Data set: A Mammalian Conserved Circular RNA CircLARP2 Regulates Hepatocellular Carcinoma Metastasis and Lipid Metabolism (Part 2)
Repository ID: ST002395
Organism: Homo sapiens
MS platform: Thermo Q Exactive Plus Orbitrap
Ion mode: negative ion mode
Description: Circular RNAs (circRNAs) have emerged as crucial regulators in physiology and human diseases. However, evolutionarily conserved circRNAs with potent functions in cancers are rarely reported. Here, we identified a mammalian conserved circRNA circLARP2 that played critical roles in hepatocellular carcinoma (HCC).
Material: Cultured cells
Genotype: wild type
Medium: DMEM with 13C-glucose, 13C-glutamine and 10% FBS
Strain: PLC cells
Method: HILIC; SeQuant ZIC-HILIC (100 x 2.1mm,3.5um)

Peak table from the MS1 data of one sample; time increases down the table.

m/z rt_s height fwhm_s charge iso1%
656.885 269 2.3e5 17 - -
402.894 269 5.8e5 38 - -
470.881 269 3.7e5 34 - -
278.875 269 2.3e5 83 - -
334.906 270 7.1e5 38 - -
520.910 270 6.9e5 32 - -
271.228 270 6.1e5 2 1 14
532.866 270 4.8e5 42 1 11
242.943 270 4.8e5 68 - -
588.898 270 4.4e5 27 - -
188.903 270 4.2e5 67 - -
600.854 270 3.8e5 32 - -
414.850 270 3.5e5 39 - -
378.918 270 2.7e5 54 - -
308.916 270 2.5e5 45 - -
478.847 270 1.7e5 35 - -
452.923 270 9.5e5 33 - -
330.899 270 6.9e5 68 - -
223.841 270 4.7e5 62 - -
482.837 270 3.6e5 60 - -
165.041 270 3.0e5 2 - -
668.842 270 2.3e5 29 - -
416.845 270 1.7e5 60 - -
318.875 270 3.9e5 91 - -
538.869 270 3.1e5 37 1 20
234.150 270 2.4e5 2 - -
250.887 270 1.6e5 40 - -
313.909 270 3.4e5 51 - -
118.927 271 3.5e5 2 - -
310.931 271 2.9e5 55 - -
132.942 271 2.3e5 55 - -
522.333 271 3.4e5 2 - -
311.223 271 3.3e5 3 - -
521.329 271 2.5e5 2 - -
484.364 271 7.3e5 2 1 28
525.343 271 5.9e5 2 1 35
512.299 271 4.6e5 2 1 30
527.350 271 4.4e5 2 - -
515.309 272 5.7e5 2 1 29
523.336 272 5.2e5 2 - -
524.340 272 3.9e5 2 - -
520.326 272 2.9e5 2 - -
529.356 272 1.9e5 2 - -
118.927 272 3.2e5 1 - -
220.846 272 2.1e5 51 - -
421.260 273 2.6e5 2 1 32
269.212 273 2.2e5 2 - -
295.227 274 5.7e5 3 1 20
118.927 274 4.2e5 2 - -
673.073 274 3.8e5 4 - -
527.069 274 2.7e5 4 1 30
549.053 275 8.0e5 16 - -
605.085 275 6.7e5 5 1 20
617.041 275 5.7e5 4 - -
118.927 275 3.5e5 5 - -
623.044 275 2.4e5 4 - -
685.028 275 2.3e5 6 - -
176.930 275 1.8e5 3 - -
539.024 275 1.7e5 3 - -
160.935 275 8.1e5 70 - -
403.118 275 2.1e5 2 - -
679.230 275 2.1e5 2 - -
583.088 275 2.0e5 3 - -
735.249 275 1.6e5 1 - -
757.247 276 5.5e5 6 - -
825.235 276 3.6e5 4 - -
159.939 276 2.7e5 14 - -
202.857 276 3.5e5 2 - -
619.036 276 2.1e5 3 - -
689.260 276 1.1e6 12 - -
148.061 276 1.1e6 16 - -
114.934 276 7.7e5 26 - -
414.081 276 5.0e5 4 - -
214.874 276 3.7e5 6 - -
265.286 276 3.4e5 3 - -
411.078 276 1.7e5 11 - -
909.410 276 4.9e5 6 1 40
837.191 276 1.7e5 3 - -
402.126 277 9.1e5 16 - -
632.424 277 8.3e5 7 - -
118.900 277 4.7e5 2 - -
611.243 277 3.9e5 12 - -
126.930 277 3.2e5 9 - -
635.224 277 3.0e5 8 - -
634.231 277 2.4e5 3 - -
415.073 277 1.0e6 12 1 19
395.105 277 5.5e5 11 - -
551.049 277 3.2e5 8 - -
367.079 277 3.7e5 2 - -
701.216 277 3.4e5 5 - -
169.834 277 2.0e5 4 - -
363.079 278 9.4e5 8 - -
268.155 278 8.8e5 8 - -
255.233 278 5.6e5 2 - -
267.273 278 4.2e5 2 - -
381.067 278 3.2e5 4 - -
403.050 278 2.6e5 8 - -
417.071 278 2.2e5 6 - -
483.061 278 5.3e5 16 - -
421.078 278 3.2e5 4 - -
633.427 278 2.9e5 7 - -
406.068 278 3.6e5 7 - -
150.889 278 3.5e5 4 - -
162.842 278 3.0e5 1 - -
214.859 278 2.2e5 2 - -
703.211 278 2.0e5 3 - -
633.228 278 6.9e5 5 - -
198.864 278 6.3e5 9 - -
199.805 278 5.8e5 4 - -
707.218 278 5.8e5 8 1 35
269.149 278 5.1e5 5 - -
180.890 278 3.7e5 7 - -
463.093 278 2.6e5 9 - -
842.426 279 6.9e5 5 1 51
258.900 279 5.0e5 5 - -
618.408 279 4.5e5 7 - -
132.868 279 2.7e5 4 - -
195.811 279 9.4e5 4 - -
230.869 279 7.1e5 8 - -
199.851 279 6.5e5 5 - -
234.819 279 5.1e5 3 - -
135.895 279 4.6e5 6 - -
653.210 279 4.2e5 6 - -
452.081 279 3.7e5 5 - -
167.836 279 3.1e5 3 - -
265.607 279 2.2e5 6 - -
679.231 279 2.2e5 3 - -
109.967 279 1.9e5 5 - -
160.974 279 1.9e5 2 - -
488.070 279 2.2e5 12 - -
553.365 281 1.0e6 2 1 25
555.372 281 9.4e5 2 - -
550.355 281 9.1e5 2 - -
548.348 281 7.1e5 2 - -
614.953 281 6.7e5 8 - -
609.312 281 5.1e5 2 - -
758.465 281 4.8e5 2 - -
265.288 281 4.2e5 4 - -
217.854 281 3.1e5 3 - -
513.302 281 3.1e5 2 - -
769.204 281 2.8e5 6 - -
158.978 281 2.3e5 2 - -
132.900 281 2.2e5 3 - -
351.129 281 1.9e5 6 - -
761.475 281 1.1e6 2 1 41
549.352 281 7.1e5 2 - -
547.345 281 4.1e5 2 - -
546.342 281 4.0e5 1 - -
481.304 281 3.1e5 2 - -
606.302 281 2.7e5 4 - -
771.508 281 2.5e5 1 - -
523.336 281 1.1e6 2 1 55
529.356 281 4.6e5 2 - -
544.334 281 2.6e5 1 - -
743.485 281 2.3e5 2 - -
550.056 281 1.9e5 7 - -
277.144 281 1.1e6 2 - -
321.243 281 1.0e6 4 - -
512.299 281 8.9e5 2 - -
522.333 281 7.1e5 2 - -
745.493 281 5.7e5 2 - -
735.459 281 5.5e5 2 - -
520.326 281 5.4e5 2 - -
521.329 281 5.4e5 3 - -
519.323 281 3.5e5 2 - -
759.468 281 2.7e5 2 - -
518.319 281 2.6e5 2 - -
741.479 281 2.5e5 1 - -
253.218 281 2.1e5 2 - -
242.906 281 2.0e5 6 - -
183.856 281 1.8e5 4 - -
533.312 282 2.4e5 2 - -
271.227 282 2.2e5 3 - -
420.083 282 9.9e5 16 - -
690.263 282 3.4e5 10 - -
126.031 282 1.7e5 5 - -
297.153 282 8.0e5 15 - -
281.248 282 4.7e5 3 - -
515.100 282 3.1e5 8 - -
265.007 282 2.7e5 4 - -
825.235 282 2.7e5 9 - -
417.086 282 2.5e5 14 - -
623.270 282 2.4e5 10 - -
325.103 283 1.0e6 16 1 17
296.231 283 3.2e5 2 - -
487.068 283 7.5e5 9 - -
470.113 283 6.7e5 8 - -
775.207 283 3.0e5 2 - -
473.053 283 2.5e5 16 - -
693.203 283 2.5e5 1 - -
619.036 283 2.4e5 3 - -
708.220 283 2.0e5 2 - -
747.219 283 1.8e5 6 - -
389.071 283 2.5e5 2 - -
387.156 284 9.8e5 3 - -
345.243 284 2.1e5 2 - -
758.250 284 1.8e5 3 - -
324.110 284 4.1e5 13 - -
194.082 284 1.8e5 9 - -
453.273 285 9.9e5 2 1 36
